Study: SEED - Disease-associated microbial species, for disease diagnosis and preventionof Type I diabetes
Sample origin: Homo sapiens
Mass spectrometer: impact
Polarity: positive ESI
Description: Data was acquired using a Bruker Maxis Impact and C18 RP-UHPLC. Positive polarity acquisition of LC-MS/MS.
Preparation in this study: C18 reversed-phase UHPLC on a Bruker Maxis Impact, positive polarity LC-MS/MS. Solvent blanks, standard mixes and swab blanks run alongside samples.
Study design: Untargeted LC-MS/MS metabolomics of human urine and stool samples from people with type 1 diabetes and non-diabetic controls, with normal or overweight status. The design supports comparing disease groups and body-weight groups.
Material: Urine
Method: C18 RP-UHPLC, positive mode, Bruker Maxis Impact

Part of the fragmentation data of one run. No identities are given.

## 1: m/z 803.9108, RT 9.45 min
99.0844 / 2, 117.0962 / 3, 157.1290 / 2, 175.1405 / 2, 438.3063 / 3, 447.3065 / 2, 467.3248 / 3, 505.3444 / 2,
525.3713 / 2, 621.4338 / 2, 679.4808 / 3, 769.5285 / 3, 784.0451 / 8, 784.2970 / 13, 784.5495 / 12, 784.8006 / 9,
785.0521 / 5, 791.5563 / 3, 791.8002 / 4, 792.0481 / 4, 795.5692 / 3, 800.5464 / 2, 801.5496 / 3, 801.9451 / 3,
802.0523 / 2, 802.1445 / 5, 802.3466 / 6, 803.9097 / 100

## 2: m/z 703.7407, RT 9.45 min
184.0806 / 6, 226.9610 / 5, 365.1500 / 4, 667.2203 / 4, 667.4711 / 5, 688.9857 / 11, 689.2347 / 20, 689.4832 / 19,
689.7354 / 7, 689.9904 / 6, 699.9893 / 12, 700.2408 / 58, 700.4899 / 58, 700.5802 / 3, 700.7396 / 41, 700.9926 / 18,
701.2358 / 10, 701.4919 / 8, 701.9727 / 5, 702.2082 / 3, 703.7443 / 100

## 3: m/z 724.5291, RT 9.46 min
117.0955 / 16, 409.2830 / 22, 438.3051 / 31, 447.3080 / 17, 467.3264 / 29, 496.3481 / 21, 537.5071 / 18, 563.3920 / 17,
621.4377 / 17, 679.4792 / 23, 703.7456 / 23, 703.9982 / 40, 704.2451 / 30, 711.4874 / 17, 714.0945 / 19, 720.8508 / 18,
721.0096 / 30, 721.1838 / 31, 721.5067 / 62, 721.7424 / 17, 721.8483 / 17, 722.0018 / 45, 722.2533 / 49, 722.5079 / 54,
722.6931 / 63, 722.7462 / 30, 722.8957 / 100, 723.0112 / 17

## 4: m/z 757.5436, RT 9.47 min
117.0962 / 1, 175.1394 / 1, 389.2629 / 1, 447.3091 / 1, 505.3526 / 1, 563.3953 / 1, 621.4339 / 1, 679.4816 / 1,
736.7629 / 1, 737.0154 / 2, 737.2667 / 1, 737.5215 / 1, 740.2017 / 1, 740.5152 / 1, 740.7061 / 1, 740.9072 / 1,
754.5299 / 1, 754.8740 / 1, 755.0218 / 1, 755.2073 / 1, 755.3154 / 1, 755.5328 / 1, 755.8788 / 1, 757.5451 / 100

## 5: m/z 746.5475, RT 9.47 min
117.0963 / 11, 175.1399 / 9, 389.2648 / 9, 447.3065 / 12, 505.3521 / 7, 563.3989 / 7, 621.4381 / 9, 714.5027 / 8,
715.0005 / 8, 725.5234 / 100, 725.7612 / 22, 725.8580 / 93, 726.0071 / 39, 726.1911 / 64, 726.2588 / 29, 726.5242 / 40,
726.8589 / 14, 731.4971 / 12, 731.6993 / 17, 731.9011 / 17, 732.0989 / 12, 743.0209 / 18, 743.5180 / 22, 744.0182 / 13,
744.2009 / 27, 744.2686 / 15, 744.5293 / 39, 744.8666 / 31

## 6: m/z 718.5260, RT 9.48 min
175.1392 / 4, 380.2599 / 5, 409.2850 / 5, 438.3054 / 8, 447.3097 / 7, 467.3289 / 10, 496.3468 / 6, 525.3713 / 5,
679.4770 / 4, 699.9902 / 10, 700.2375 / 10, 700.4915 / 8, 700.7374 / 4, 702.6829 / 4, 703.4894 / 14, 703.7454 / 16,
703.9951 / 13, 704.2444 / 11, 705.2839 / 7, 705.4868 / 4, 714.5004 / 7, 714.7517 / 50, 715.0020 / 100, 715.2534 / 84,
715.5037 / 46, 715.7530 / 18, 716.0002 / 8, 716.5024 / 4

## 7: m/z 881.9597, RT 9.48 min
99.0847 / 2, 115.0789 / 2, 117.0958 / 3, 157.1258 / 2, 175.1412 / 2, 409.2805 / 2, 438.3041 / 2, 447.2997 / 2,
505.3488 / 2, 672.4592 / 1, 737.5267 / 2, 795.5578 / 2, 837.9334 / 2, 853.6141 / 2, 861.3441 / 2, 861.8414 / 1,
864.6017 / 2, 864.8508 / 2, 865.0956 / 2, 865.3480 / 1, 865.5987 / 1, 878.6115 / 2, 879.6026 / 3, 879.8539 / 3,
880.1115 / 3, 880.3022 / 4, 880.3495 / 2, 881.9614 / 100

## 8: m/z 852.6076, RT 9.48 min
99.0854 / 2, 117.0961 / 2, 157.1288 / 1, 817.0628 / 2, 817.3172 / 2, 817.5706 / 4, 817.8128 / 2, 835.5724 / 1,
835.8181 / 1, 836.3290 / 1, 839.0799 / 2, 839.3329 / 3, 839.5829 / 2, 839.8320 / 2, 848.9322 / 2, 849.2601 / 2,
849.5895 / 5, 849.8328 / 2, 849.9102 / 2, 849.9595 / 1, 850.0903 / 9, 850.2502 / 2, 850.3389 / 10, 850.5916 / 11,
850.8412 / 7, 850.9182 / 2, 851.0908 / 5, 852.6087 / 100

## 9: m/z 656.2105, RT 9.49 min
175.1388 / 2, 282.2903 / 3, 338.1246 / 2, 380.2611 / 2, 389.2610 / 1, 438.2986 / 2, 447.2966 / 2, 467.3237 / 3,
496.3492 / 2, 505.3386 / 2, 554.3892 / 2, 638.6341 / 3, 640.8474 / 2, 641.0425 / 2, 652.7101 / 2, 654.1245 / 4,
654.4542 / 4, 656.2115 / 100

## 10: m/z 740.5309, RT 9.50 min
117.0963 / 4, 175.1396 / 4, 380.2615 / 4, 389.2633 / 4, 409.2819 / 5, 438.3036 / 7, 447.3086 / 6, 467.3244 / 5,
496.3491 / 5, 505.3522 / 4, 563.3947 / 4, 621.4368 / 7, 679.4844 / 6, 723.2961 / 4, 725.5065 / 11, 725.7580 / 16,
726.0110 / 15, 726.2590 / 10, 736.5163 / 6, 736.7664 / 47, 737.0158 / 75, 737.2671 / 52, 737.5200 / 42, 737.7014 / 5,
737.7663 / 13, 738.0145 / 5, 738.5161 / 7, 740.5316 / 100

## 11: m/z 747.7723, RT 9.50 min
117.0967 / 6, 208.0059 / 3, 447.3079 / 5, 621.4421 / 3, 679.4825 / 4, 714.7549 / 6, 714.9965 / 4, 725.5215 / 41,
725.8571 / 59, 726.1918 / 45, 726.5259 / 21, 726.8564 / 7, 731.5012 / 7, 731.7001 / 10, 731.9019 / 10, 732.0984 / 5,
732.3016 / 6, 736.5140 / 4, 744.0150 / 4, 744.2004 / 7, 744.2578 / 4, 744.5283 / 20, 744.7642 / 3, 744.8659 / 18,
745.2008 / 13, 745.5339 / 11, 745.8644 / 5, 747.7720 / 100

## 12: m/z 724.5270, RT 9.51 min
389.2625 / 15, 409.2797 / 21, 438.3061 / 21, 447.3076 / 16, 467.3242 / 22, 496.3470 / 22, 496.8472 / 15, 525.3676 / 20,
537.5053 / 16, 563.3955 / 16, 679.4813 / 18, 703.7457 / 23, 703.9954 / 36, 704.2463 / 30, 704.4916 / 15, 720.8525 / 16,
721.0095 / 38, 721.1833 / 21, 721.5106 / 50, 721.7517 / 15, 721.8459 / 15, 722.0040 / 32, 722.2509 / 32, 722.5075 / 48,
722.6967 / 58, 722.7537 / 17, 722.8961 / 100, 723.0010 / 17

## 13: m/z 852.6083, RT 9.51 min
157.1282 / 2, 175.1397 / 2, 803.9113 / 2, 806.8181 / 1, 817.0630 / 2, 817.3147 / 3, 817.5690 / 2, 817.8250 / 2,
828.5620 / 1, 835.8293 / 2, 836.3240 / 2, 839.0798 / 2, 839.3275 / 2, 839.5894 / 3, 839.8323 / 2, 848.9351 / 1,
849.0927 / 2, 849.2560 / 3, 849.5944 / 4, 849.7820 / 1, 850.0870 / 6, 850.2637 / 2, 850.3373 / 10, 850.5888 / 14,
850.8392 / 7, 850.9422 / 2, 851.0888 / 4, 852.6083 / 100

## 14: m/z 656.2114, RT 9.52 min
117.0948 / 2, 133.0927 / 2, 175.1407 / 2, 264.2778 / 2, 282.2922 / 3, 438.3072 / 2, 447.3093 / 2, 467.3235 / 3,
496.3500 / 2, 525.3715 / 2, 638.6331 / 4, 640.8478 / 2, 653.4511 / 2, 654.1204 / 4, 654.4541 / 3, 656.2130 / 100

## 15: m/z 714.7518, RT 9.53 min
117.0968 / 4, 438.3047 / 3, 447.3051 / 2, 467.3238 / 3, 467.8311 / 3, 496.3475 / 4, 643.5495 / 4, 644.5524 / 3,
678.2289 / 4, 679.4781 / 3, 699.9874 / 5, 700.2415 / 5, 700.4896 / 5, 702.6796 / 3, 705.4807 / 3, 710.9906 / 4,
711.0891 / 3, 711.1834 / 3, 711.2454 / 13, 711.4949 / 16, 711.6886 / 4, 711.7480 / 8, 711.8150 / 3, 711.9969 / 6,
712.2454 / 4, 712.4958 / 3, 712.8406 / 3, 714.7518 / 100

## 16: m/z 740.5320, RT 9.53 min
117.0949 / 4, 175.1412 / 5, 389.2674 / 5, 438.3051 / 6, 447.3100 / 7, 467.3227 / 6, 467.8282 / 5, 496.3517 / 5,
505.3536 / 5, 621.4360 / 6, 679.4830 / 6, 723.2973 / 6, 725.5063 / 12, 725.7589 / 17, 726.0101 / 15, 726.2609 / 9,
726.5128 / 7, 731.7057 / 4, 736.5177 / 7, 736.7664 / 51, 737.0168 / 81, 737.2670 / 64, 737.5184 / 46, 737.7697 / 13,
737.9019 / 4, 738.0171 / 7, 738.5213 / 7, 740.5320 / 100

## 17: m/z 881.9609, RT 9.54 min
115.0816 / 2, 157.1294 / 2, 175.1412 / 2, 186.1311 / 2, 409.2819 / 1, 447.2997 / 1, 467.3266 / 1, 505.3403 / 2,
621.4445 / 2, 679.4756 / 2, 837.5948 / 2, 837.9341 / 2, 838.2717 / 2, 853.6099 / 2, 861.3456 / 1, 861.6006 / 1,
864.6044 / 2, 864.8540 / 3, 865.0967 / 2, 878.6041 / 2, 878.9460 / 1, 879.2737 / 2, 879.6077 / 5, 879.8517 / 3,
879.9504 / 1, 880.1085 / 3, 880.3112 / 2, 881.9637 / 100

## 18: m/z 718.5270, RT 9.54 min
380.2603 / 5, 389.2665 / 5, 409.2833 / 7, 438.3036 / 7, 447.3114 / 5, 467.3275 / 7, 496.3496 / 6, 699.9904 / 5,
700.2393 / 9, 700.4877 / 7, 703.4952 / 12, 703.7441 / 18, 703.9949 / 14, 704.2463 / 9, 704.5024 / 5, 705.4851 / 6,
705.6899 / 4, 714.4978 / 10, 714.7513 / 47, 714.8969 / 6, 715.0021 / 100, 715.0871 / 4, 715.2526 / 84, 715.5040 / 42,
715.7549 / 17, 716.0026 / 9, 716.2397 / 4, 716.4890 / 7

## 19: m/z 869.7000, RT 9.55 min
283.2753 / 2, 284.2798 / 1, 852.2793 / 1, 852.6083 / 1, 852.9470 / 1, 865.5999 / 1, 866.6091 / 1, 866.9528 / 20,
867.1318 / 1, 867.2874 / 30, 867.6226 / 25, 867.9581 / 13, 869.7006 / 100

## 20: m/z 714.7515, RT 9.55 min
233.1854 / 3, 389.2689 / 3, 409.2814 / 3, 438.3095 / 4, 467.3255 / 3, 496.3521 / 3, 525.3705 / 4, 643.5527 / 6,
644.5573 / 3, 678.2283 / 3, 678.4799 / 2, 696.4852 / 3, 699.9902 / 3, 700.2374 / 4, 700.4901 / 4, 700.7396 / 3,
703.4926 / 3, 705.2876 / 3, 705.4881 / 3, 710.9976 / 4, 711.2504 / 12, 711.4965 / 16, 711.6950 / 5, 711.7483 / 6,
711.9929 / 5, 712.2524 / 3, 712.5034 / 4, 714.7533 / 100

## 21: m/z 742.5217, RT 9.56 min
117.0954 / 3, 175.1407 / 3, 438.3050 / 3, 447.3088 / 3, 467.3286 / 3, 714.4932 / 3, 725.5184 / 15, 725.7581 / 16,
725.8636 / 5, 726.0089 / 13, 726.2596 / 11, 726.5107 / 5, 731.5047 / 3, 731.7072 / 5, 731.9056 / 6, 732.1033 / 3,
737.5291 / 3, 739.5287 / 4, 739.7590 / 2, 739.8550 / 3, 740.0216 / 5, 740.2001 / 75, 740.3039 / 10, 740.5323 / 100,
740.7108 / 19, 740.8714 / 74, 741.0137 / 4, 742.5233 / 57

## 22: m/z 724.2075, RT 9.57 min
380.2601 / 24, 409.2831 / 32, 438.3047 / 26, 447.3116 / 22, 467.3287 / 35, 496.3485 / 22, 505.3507 / 20, 554.3972 / 20,
621.4410 / 25, 679.4836 / 26, 703.4984 / 31, 703.7464 / 100, 703.9991 / 91, 704.2469 / 60, 704.4991 / 23, 714.0872 / 24,
714.2971 / 26, 720.5138 / 21, 720.8559 / 33, 721.0060 / 20, 721.1868 / 39, 721.5145 / 44, 722.0035 / 40, 722.2532 / 40,
722.5014 / 44, 722.6975 / 90

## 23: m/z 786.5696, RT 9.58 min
117.0957 / 2, 157.1287 / 1, 175.1413 / 1, 389.2666 / 1, 447.3089 / 1, 505.3516 / 1, 563.3982 / 1, 621.4401 / 1,
737.5284 / 1, 769.5394 / 2, 769.7902 / 3, 770.0407 / 3, 770.2911 / 2, 770.5390 / 1, 773.0397 / 1, 773.2946 / 3,
773.5416 / 2, 773.7936 / 1, 783.5521 / 2, 783.8994 / 1, 784.0487 / 15, 784.3011 / 24, 784.5502 / 27, 784.6479 / 1,
784.8006 / 15, 784.9368 / 3, 785.0526 / 8, 786.5698 / 100

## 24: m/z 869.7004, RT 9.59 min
283.2763 / 2, 284.2780 / 2, 850.3433 / 1, 852.2800 / 1, 852.6125 / 2, 852.9500 / 1, 853.8491 / 1, 865.6067 / 1,
866.6202 / 1, 866.7634 / 1, 866.9533 / 24, 867.2885 / 32, 867.6242 / 26, 867.9568 / 13, 868.1036 / 1, 869.7011 / 100

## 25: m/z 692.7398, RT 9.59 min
655.9667 / 4, 656.2103 / 4, 656.4607 / 4, 676.0712 / 7, 676.2637 / 4, 676.4681 / 4, 677.9817 / 13, 678.2278 / 20,
678.4792 / 17, 678.7294 / 7, 678.9825 / 4, 688.9856 / 17, 689.2355 / 62, 689.4881 / 59, 689.7375 / 40, 689.9888 / 23,
690.2377 / 12, 690.4933 / 6, 690.6642 / 3, 690.8776 / 9, 691.0792 / 11, 692.7406 / 100

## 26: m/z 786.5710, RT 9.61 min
117.0957 / 1, 175.1407 / 1, 389.2697 / 1, 447.3095 / 1, 505.3526 / 1, 563.3988 / 1, 621.4394 / 1, 679.4871 / 1,
737.5296 / 1, 769.5415 / 1, 769.7913 / 2, 770.0450 / 1, 770.2934 / 1, 770.5408 / 1, 773.0404 / 1, 773.2984 / 1,
773.5444 / 1, 773.7991 / 1, 774.0407 / 1, 783.5595 / 1, 783.9003 / 1, 784.0513 / 8, 784.3021 / 13, 784.5505 / 14,
784.8024 / 9, 784.9359 / 1, 785.0530 / 4, 786.5717 / 100

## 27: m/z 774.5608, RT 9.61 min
175.1411 / 2, 447.3113 / 2, 505.3553 / 2, 563.3977 / 2, 725.8595 / 3, 726.1972 / 2, 736.7683 / 2, 737.0216 / 2,
737.5264 / 2, 758.3199 / 2, 758.5308 / 7, 758.7828 / 10, 759.0335 / 8, 759.2845 / 4, 759.5344 / 3, 762.0385 / 2,
762.2900 / 2, 762.5402 / 2, 770.5419 / 2, 770.7929 / 4, 771.0413 / 2, 771.2168 / 2, 771.5449 / 2, 772.5486 / 2,
772.7958 / 2, 772.9334 / 2, 773.0449 / 26, 774.5622 / 100

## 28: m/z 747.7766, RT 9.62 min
117.0965 / 3, 438.3047 / 3, 525.3759 / 3, 714.5003 / 3, 714.7543 / 6, 715.0096 / 4, 725.5277 / 41, 725.8626 / 57,
726.1976 / 39, 726.5278 / 15, 726.8652 / 6, 731.5067 / 6, 731.7107 / 9, 731.9072 / 10, 732.1083 / 7, 732.2982 / 4,
736.5152 / 4, 736.7695 / 4, 737.5258 / 3, 744.0294 / 4, 744.2021 / 14, 744.2643 / 3, 744.5358 / 25, 744.8735 / 27,
745.2072 / 22, 745.5422 / 16, 745.8770 / 8, 747.7767 / 100

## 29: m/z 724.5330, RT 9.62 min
117.0961 / 13, 389.2634 / 14, 409.2828 / 17, 438.3062 / 26, 447.3149 / 16, 467.3271 / 20, 467.8311 / 13, 496.3520 / 18,
505.3508 / 15, 525.3724 / 15, 679.4879 / 14, 703.7493 / 28, 703.9966 / 40, 704.2528 / 44, 704.5027 / 19, 713.8926 / 14,
714.0949 / 17, 714.2983 / 19, 714.4947 / 20, 720.8525 / 15, 721.1902 / 23, 721.5114 / 27, 722.0040 / 23, 722.2585 / 18,
722.5066 / 37, 722.6962 / 56, 722.8989 / 100, 723.0067 / 16

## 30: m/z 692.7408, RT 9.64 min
655.9640 / 3, 656.2158 / 4, 656.4658 / 3, 667.4611 / 3, 675.8740 / 3, 676.0750 / 4, 676.2759 / 3, 677.9830 / 9,
678.2303 / 14, 678.4871 / 13, 678.7280 / 6, 678.9910 / 3, 688.9861 / 10, 689.2393 / 45, 689.4902 / 47, 689.7400 / 25,
689.9945 / 15, 690.2384 / 6, 690.4901 / 5, 690.6803 / 3, 690.8746 / 7, 691.0784 / 6, 692.7421 / 100

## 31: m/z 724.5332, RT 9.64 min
117.0961 / 13, 389.2679 / 13, 409.2864 / 17, 438.3086 / 22, 447.3140 / 17, 467.3296 / 22, 496.3515 / 13, 505.3530 / 13,
525.3701 / 18, 621.4421 / 12, 679.4824 / 14, 703.7481 / 19, 703.9995 / 44, 704.2507 / 39, 704.5020 / 17, 714.0974 / 19,
714.2975 / 22, 714.4915 / 12, 721.1888 / 13, 721.5132 / 22, 722.0094 / 22, 722.2546 / 19, 722.5092 / 24, 722.6988 / 56,
722.9017 / 100, 723.0028 / 12

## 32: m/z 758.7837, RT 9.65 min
117.0972 / 3, 409.2854 / 4, 438.3064 / 4, 447.3073 / 3, 467.3296 / 5, 496.3509 / 4, 525.3727 / 3, 583.4150 / 3,
725.5129 / 5, 725.7623 / 6, 726.0125 / 6, 726.2677 / 5, 740.2028 / 3, 740.2724 / 4, 740.5359 / 6, 747.5264 / 5,
747.7765 / 5, 749.3251 / 4, 749.5111 / 4, 755.0223 / 4, 755.2137 / 9, 755.2994 / 4, 755.5406 / 15, 755.7225 / 4,
755.8767 / 6, 756.5330 / 5, 757.0334 / 4, 758.7844 / 100

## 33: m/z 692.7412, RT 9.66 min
226.9629 / 3, 655.9702 / 4, 656.2231 / 4, 656.4634 / 4, 676.0706 / 3, 676.2679 / 5, 677.9792 / 9, 678.2307 / 12,
678.4824 / 11, 678.7313 / 6, 678.9787 / 3, 679.4767 / 3, 688.9835 / 9, 689.2379 / 34, 689.4899 / 36, 689.7386 / 19,
689.9862 / 11, 690.2393 / 7, 690.4885 / 4, 690.6790 / 3, 690.8586 / 4, 691.0757 / 7, 691.2226 / 3, 692.7413 / 100

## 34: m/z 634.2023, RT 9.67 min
117.0965 / 2, 158.9710 / 6, 211.1020 / 2, 226.9628 / 10, 409.2905 / 2, 438.3108 / 2, 447.3135 / 2, 563.3832 / 2,
623.0438 / 3, 630.6966 / 2, 630.9503 / 6, 631.1980 / 2, 631.4482 / 3, 631.8413 / 7, 632.0411 / 11, 632.2403 / 13,
632.4448 / 7, 632.6860 / 2, 634.2021 / 100

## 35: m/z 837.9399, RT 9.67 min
99.0853 / 1, 157.1303 / 2, 789.2391 / 2, 789.5682 / 2, 795.5684 / 2, 806.0675 / 1, 806.3180 / 2, 806.5681 / 3,
806.8239 / 2, 817.0793 / 4, 817.3232 / 3, 817.5756 / 5, 817.8241 / 4, 818.0756 / 2, 818.3228 / 2, 834.2598 / 2,
834.5807 / 5, 834.7721 / 3, 834.9723 / 2, 835.0781 / 2, 835.2607 / 1, 835.3298 / 3, 835.5827 / 5, 835.8309 / 4,
836.0834 / 5, 836.3376 / 3, 837.9385 / 100

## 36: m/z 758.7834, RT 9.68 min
117.0963 / 4, 409.2862 / 4, 438.3047 / 4, 447.3077 / 4, 467.3268 / 5, 496.3496 / 6, 525.3773 / 4, 554.3979 / 5,
725.5118 / 6, 725.7632 / 7, 726.0126 / 9, 737.5317 / 5, 740.2061 / 4, 740.5338 / 8, 747.5209 / 5, 747.7764 / 3,
749.5209 / 4, 749.7196 / 4, 755.0234 / 4, 755.2139 / 10, 755.2809 / 5, 755.5389 / 16, 755.7171 / 4, 755.7765 / 4,
755.8863 / 7, 756.2004 / 4, 756.5315 / 6, 758.7844 / 100

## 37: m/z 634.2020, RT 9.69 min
158.9717 / 7, 211.1027 / 5, 226.9605 / 9, 409.2857 / 2, 438.3035 / 2, 439.3081 / 2, 445.3651 / 2, 620.6278 / 3,
630.7081 / 2, 630.9517 / 2, 631.2009 / 2, 631.4643 / 4, 631.8389 / 9, 631.9319 / 2, 632.0420 / 10, 632.2421 / 9,
632.4421 / 9, 632.6460 / 4, 634.2026 / 100

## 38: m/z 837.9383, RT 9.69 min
117.0960 / 1, 157.1282 / 1, 438.3079 / 1, 784.5526 / 1, 789.2337 / 1, 789.5752 / 1, 795.5638 / 2, 806.0705 / 1,
806.3172 / 2, 806.5668 / 2, 817.0760 / 3, 817.3250 / 5, 817.5753 / 6, 817.8242 / 3, 818.0741 / 2, 834.2597 / 2,
834.5798 / 5, 834.7726 / 2, 834.9701 / 3, 835.1695 / 1, 835.3485 / 2, 835.5869 / 5, 835.8333 / 4, 836.0842 / 4,
836.2645 / 2, 836.3323 / 2, 837.9388 / 100

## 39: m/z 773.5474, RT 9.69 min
447.3119 / 5, 505.3507 / 5, 725.5275 / 7, 725.8610 / 10, 726.1965 / 5, 736.7665 / 9, 737.0188 / 9, 737.2700 / 5,
737.5271 / 7, 758.1240 / 6, 758.3263 / 7, 758.5306 / 19, 758.7847 / 26, 759.0347 / 21, 759.2872 / 12, 759.5319 / 6,
769.5414 / 12, 769.7911 / 67, 769.8923 / 10, 770.0416 / 74, 770.2224 / 14, 770.2941 / 52, 770.5443 / 31, 770.7930 / 15,
770.8823 / 5, 771.0423 / 7, 771.5488 / 75, 773.5463 / 100

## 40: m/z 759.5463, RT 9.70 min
117.0966 / 3, 389.2673 / 3, 409.2903 / 3, 438.3079 / 4, 447.3078 / 3, 467.3272 / 5, 496.3526 / 4, 525.3737 / 4,
554.3958 / 4, 725.5159 / 3, 725.7648 / 6, 726.0081 / 5, 726.2681 / 4, 731.9075 / 3, 737.5325 / 3, 740.2026 / 4,
740.5314 / 6, 747.5256 / 11, 747.7781 / 7, 748.0306 / 7, 748.2751 / 4, 749.3242 / 4, 756.5296 / 4, 757.2076 / 3,
757.5361 / 5, 757.9218 / 10, 758.0397 / 7, 759.5500 / 100

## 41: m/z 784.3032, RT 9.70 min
117.0974 / 5, 175.1411 / 5, 447.3107 / 6, 505.3547 / 6, 563.4008 / 6, 747.5225 / 5, 747.7779 / 7, 748.0276 / 6,
759.5511 / 10, 759.8856 / 14, 760.2196 / 10, 760.5539 / 5, 769.5385 / 10, 769.7894 / 12, 770.0413 / 11, 770.2933 / 8,
770.5429 / 5, 773.0428 / 6, 773.2944 / 6, 780.5482 / 24, 780.7993 / 41, 780.8795 / 5, 781.0497 / 40, 781.3005 / 27,
781.5494 / 19, 781.8004 / 9, 782.5311 / 6, 784.3036 / 100

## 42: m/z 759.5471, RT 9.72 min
409.2818 / 3, 438.3080 / 3, 447.3119 / 3, 467.3264 / 3, 496.3492 / 5, 525.3739 / 3, 583.4148 / 3, 725.5198 / 5,
725.7625 / 4, 726.0123 / 6, 726.2711 / 3, 737.5298 / 4, 740.0229 / 3, 740.2686 / 4, 740.5242 / 4, 740.7756 / 3,
747.5254 / 7, 747.7759 / 12, 748.0259 / 7, 748.2811 / 4, 749.3180 / 4, 749.5128 / 4, 749.7180 / 3, 756.5346 / 4,
757.5381 / 6, 757.9196 / 8, 758.0355 / 5, 759.5490 / 100

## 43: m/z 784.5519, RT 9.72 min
117.0961 / 5, 486.2832 / 4, 725.5215 / 4, 747.5249 / 5, 747.7736 / 6, 748.0247 / 6, 759.5513 / 14, 759.8835 / 16,
760.2213 / 11, 760.5541 / 6, 767.5367 / 6, 769.5374 / 7, 769.7905 / 14, 770.0412 / 12, 770.2949 / 8, 770.5389 / 4,
773.0448 / 6, 773.2944 / 9, 773.5480 / 6, 780.5486 / 7, 780.7994 / 32, 781.0490 / 37, 781.2990 / 28, 781.5483 / 20,
781.7986 / 7, 782.0468 / 4, 782.5337 / 7, 784.5532 / 100

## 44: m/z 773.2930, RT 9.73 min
725.5292 / 5, 725.8633 / 6, 726.1954 / 4, 736.5188 / 5, 736.7712 / 9, 737.0184 / 5, 737.5226 / 5, 758.1238 / 4,
758.3195 / 6, 758.5300 / 14, 758.7234 / 4, 758.7824 / 17, 759.0340 / 16, 759.2847 / 9, 762.0392 / 4, 769.5408 / 35,
769.7917 / 56, 769.8909 / 10, 770.0414 / 59, 770.1215 / 4, 770.2311 / 7, 770.2911 / 37, 770.5439 / 24, 770.7916 / 11,
770.8851 / 4, 771.0435 / 6, 771.5478 / 100, 773.2953 / 88

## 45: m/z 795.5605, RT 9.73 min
758.7851 / 8, 759.0376 / 6, 762.2888 / 6, 774.2276 / 39, 774.5621 / 50, 774.8955 / 30, 775.2341 / 14, 775.5640 / 6,
780.5525 / 8, 780.7971 / 7, 781.0535 / 9, 781.2988 / 6, 784.0523 / 9, 784.3047 / 7, 784.5479 / 9, 791.5547 / 7,
791.8046 / 23, 792.0565 / 24, 792.3043 / 21, 792.5568 / 14, 792.9048 / 9, 793.1451 / 7, 793.2426 / 7, 793.3448 / 16,
793.5516 / 28, 793.7499 / 14, 793.9395 / 10, 795.5615 / 100

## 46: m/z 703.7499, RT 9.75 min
226.9612 / 3, 667.4714 / 2, 687.4763 / 2, 687.6747 / 4, 687.8722 / 4, 688.0746 / 3, 689.2393 / 3, 689.4836 / 2,
692.4910 / 3, 699.9921 / 2, 700.2411 / 6, 700.4922 / 9, 700.7468 / 4, 700.9955 / 3, 701.1611 / 4, 701.2290 / 2,
701.4888 / 7, 701.7327 / 2, 701.8304 / 3, 701.9781 / 2, 702.1592 / 3, 703.7477 / 100

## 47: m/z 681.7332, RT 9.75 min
337.1196 / 10, 365.1524 / 22, 366.1563 / 5, 645.4525 / 3, 666.9722 / 13, 667.2244 / 22, 667.4709 / 17, 667.7289 / 9,
667.9691 / 4, 677.9781 / 17, 678.2302 / 47, 678.4831 / 63, 678.6797 / 11, 678.7327 / 45, 678.8657 / 11, 678.9827 / 19,
679.0698 / 17, 679.2410 / 11, 679.2715 / 14, 679.4752 / 19, 679.5771 / 4, 679.6387 / 4, 679.6779 / 4, 679.7243 / 4,
679.7996 / 3, 679.9689 / 6, 680.1331 / 3, 681.7337 / 100

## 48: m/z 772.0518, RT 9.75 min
725.5297 / 10, 725.8630 / 8, 726.2001 / 5, 736.5157 / 7, 736.7667 / 11, 737.0203 / 11, 737.2685 / 7, 737.5303 / 6,
751.2783 / 13, 751.5305 / 14, 751.7797 / 12, 758.5284 / 17, 758.7837 / 18, 759.0344 / 18, 759.2870 / 10, 759.5367 / 7,
768.8845 / 7, 769.0357 / 5, 769.2233 / 8, 769.2809 / 6, 769.5431 / 76, 769.7901 / 100, 769.8895 / 15, 770.0410 / 84,
770.2213 / 10, 770.2937 / 54, 770.5424 / 45, 772.0491 / 87

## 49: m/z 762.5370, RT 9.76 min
725.5109 / 3, 725.7629 / 4, 726.0126 / 4, 747.5258 / 7, 747.7746 / 13, 748.0262 / 10, 748.2751 / 6, 748.5300 / 4,
749.3168 / 2, 749.5212 / 3, 758.5312 / 4, 758.7849 / 27, 758.8794 / 3, 758.9222 / 3, 759.0346 / 37, 759.1274 / 2,
759.2177 / 5, 759.2856 / 28, 759.5482 / 83, 759.7855 / 8, 759.8859 / 100, 760.0374 / 4, 760.2199 / 68, 760.5564 / 34,
760.8887 / 15, 762.5399 / 39

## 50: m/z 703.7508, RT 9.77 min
226.9635 / 4, 667.2310 / 2, 687.4769 / 3, 687.6868 / 4, 687.8810 / 4, 688.0833 / 2, 689.2377 / 2, 689.4861 / 3,
692.4931 / 3, 699.9930 / 2, 700.2491 / 5, 700.4965 / 5, 700.7441 / 4, 700.9969 / 2, 701.1568 / 3, 701.2415 / 2,
701.5003 / 5, 701.8331 / 3, 702.1585 / 3, 703.7512 / 100

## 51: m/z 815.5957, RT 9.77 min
117.0963 / 1, 283.2769 / 1, 389.2681 / 1, 447.3143 / 1, 505.3557 / 1, 621.4396 / 1, 784.3067 / 2, 784.5579 / 2,
784.8036 / 1, 788.9022 / 1, 789.2395 / 2, 789.5745 / 3, 789.9119 / 1, 795.0595 / 3, 795.3140 / 6, 795.5634 / 6,
795.8124 / 4, 796.0613 / 2, 802.5588 / 1, 812.9169 / 1, 813.0687 / 1, 813.2484 / 1, 813.3157 / 1, 813.5718 / 3,
813.8202 / 2, 813.9151 / 2, 814.0715 / 2, 815.5964 / 100
